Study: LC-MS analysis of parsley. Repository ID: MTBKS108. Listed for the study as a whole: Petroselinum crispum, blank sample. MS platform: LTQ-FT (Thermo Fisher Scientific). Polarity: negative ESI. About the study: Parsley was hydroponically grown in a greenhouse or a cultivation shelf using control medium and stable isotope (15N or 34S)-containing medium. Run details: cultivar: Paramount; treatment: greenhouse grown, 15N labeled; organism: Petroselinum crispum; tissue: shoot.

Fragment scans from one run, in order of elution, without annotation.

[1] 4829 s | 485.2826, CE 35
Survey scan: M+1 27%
280.1270=29
281.0745=23
414.3075=6
421.3528=18
422.3507=38
423.4073=7
428.2692=14
429.2422=38
430.2704=24
456.4243=6
469.3582=43
470.3217=100
471.3177=47
472.4715=6

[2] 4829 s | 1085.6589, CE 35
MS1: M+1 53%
504.9857=43
565.1055=100
585.3232=58
761.1049=64
981.2230=70
1041.1230=54

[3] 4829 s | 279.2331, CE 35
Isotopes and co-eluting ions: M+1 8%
97.0662=25
153.0346=12
155.1829=13
165.1696=27
173.1470=12
176.1670=10
177.1180=15
207.0047=8
217.1160=20
218.8557=19
222.1780=10
231.2464=11
232.9695=30
237.2996=35
238.0202=100
243.2844=57
251.1430=14
263.1458=21

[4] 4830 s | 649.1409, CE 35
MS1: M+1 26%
505.2542=6
506.4893=6
544.0435=5
562.5921=5
566.2949=17
588.3543=6
605.5887=8
606.2875=100
632.4469=11

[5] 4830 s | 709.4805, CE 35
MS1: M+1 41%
279.2946=100
280.3525=31
447.3369=9
448.3166=7
650.2220=13
664.0421=6

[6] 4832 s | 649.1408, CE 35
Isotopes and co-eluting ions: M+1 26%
505.1860=4
565.0666=7
605.1671=100

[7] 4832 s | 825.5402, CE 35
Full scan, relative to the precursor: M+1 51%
765.7646=12
766.5076=100

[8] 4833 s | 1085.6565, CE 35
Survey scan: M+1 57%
485.3055=22
565.4799=21
644.2047=22
702.2002=100
770.2549=12
958.7953=28
1018.6934=37
1041.7842=43
1066.0208=24

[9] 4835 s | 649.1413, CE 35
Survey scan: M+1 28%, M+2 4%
565.3001=7
605.2540=100

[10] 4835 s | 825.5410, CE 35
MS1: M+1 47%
765.1264=6
766.4835=100

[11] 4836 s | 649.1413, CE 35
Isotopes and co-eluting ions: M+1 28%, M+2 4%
213.8183=4
265.2425=5
293.3243=4
403.1586=4
484.3450=5
515.0740=6
519.0875=6
566.1161=5
570.6127=6
587.5518=11
589.3216=7
606.1426=100
614.2132=5
633.3700=4
635.8412=7

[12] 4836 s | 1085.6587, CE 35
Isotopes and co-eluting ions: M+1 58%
397.1992=30
878.8590=49
879.5472=74
1000.2266=100
1023.4553=95
1028.1708=55

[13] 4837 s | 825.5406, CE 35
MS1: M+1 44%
765.3699=100

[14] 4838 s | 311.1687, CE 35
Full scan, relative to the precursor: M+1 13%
170.0568=4
182.9326=100
184.0815=14
197.0001=7
225.1818=4
239.1625=5
247.1407=9
267.1123=8
268.0135=4
269.2144=8
293.2173=22

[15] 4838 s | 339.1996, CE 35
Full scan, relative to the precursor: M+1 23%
170.0340=8
183.0656=100
184.0256=7
197.0866=7
225.0497=8
275.2042=7
295.2195=9
321.2902=29

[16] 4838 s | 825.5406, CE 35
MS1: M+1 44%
485.3736=10
762.9561=11
765.6710=11
766.7647=13
767.4874=100
781.5153=5

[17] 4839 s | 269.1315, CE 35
149.0917=39
151.1037=15
159.1165=7
181.0853=11
183.1407=5
196.2073=5
197.1769=11
201.1154=18
202.2606=6
223.0510=7
224.1750=9
225.0986=100
226.0699=9
227.0486=17
241.0603=4

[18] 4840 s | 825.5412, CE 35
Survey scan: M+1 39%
765.4164=100

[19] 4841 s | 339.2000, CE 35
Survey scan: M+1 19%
169.9367=9
183.0493=100
184.0166=10
196.9721=9
198.0301=6
225.1111=6
239.1351=4
295.1911=8
321.2481=23
323.2802=5

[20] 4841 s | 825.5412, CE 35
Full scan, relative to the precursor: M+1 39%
485.3312=8
731.8606=5
762.7961=8
765.3964=8
766.4726=8
767.4025=100

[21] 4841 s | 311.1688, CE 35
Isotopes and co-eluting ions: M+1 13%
183.0250=100
183.9725=12
197.1192=5
212.0903=6
226.0492=5
239.2546=4
247.1844=8
267.2892=8
283.2380=6
293.2821=21

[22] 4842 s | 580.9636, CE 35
194.0703=19
215.8206=14
232.1115=17
281.0806=42
319.0206=48
330.9217=100
401.2463=17
415.1863=17
431.4169=16
504.5150=19
521.3591=43
523.3522=17
535.0300=31
542.0739=15
545.2741=30
557.4256=14
562.4797=35
563.4175=74

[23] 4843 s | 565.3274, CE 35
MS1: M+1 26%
505.2523=100

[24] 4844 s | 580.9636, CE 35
219.1964=25
268.8692=17
281.0406=100
319.2508=44
331.0803=83
381.1157=62
397.3594=43
475.7689=25
493.0428=20
518.7468=26
519.7836=33
533.3748=29
536.6107=32
544.3163=31
550.6928=18
561.1807=49
562.5491=26
563.4424=29

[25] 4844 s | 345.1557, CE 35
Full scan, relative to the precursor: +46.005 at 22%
101.0662=9
112.8833=8
143.1715=5
159.2016=4
160.9909=71
183.0114=100
203.1099=7
216.2271=5
241.2232=5
269.2539=7
271.1108=11
280.9947=11
299.0708=7
301.2472=29
311.3340=8
313.1238=7
326.3166=29
327.3397=37

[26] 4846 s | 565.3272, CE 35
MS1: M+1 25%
504.6528=12
505.3185=100

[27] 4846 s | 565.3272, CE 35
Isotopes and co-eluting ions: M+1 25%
505.2581=99
506.3563=100

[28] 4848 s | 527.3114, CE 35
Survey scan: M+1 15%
467.3997=100
509.3133=8

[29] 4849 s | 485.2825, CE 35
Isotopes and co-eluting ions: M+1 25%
280.1835=53
281.1966=5
413.3515=11
421.3705=45
422.4754=13
427.2600=7
428.2640=23
429.3412=43
430.3846=8
455.3587=7
469.3112=100
470.3631=70
471.3130=11

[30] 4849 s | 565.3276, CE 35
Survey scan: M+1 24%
505.2675=67
506.3163=100
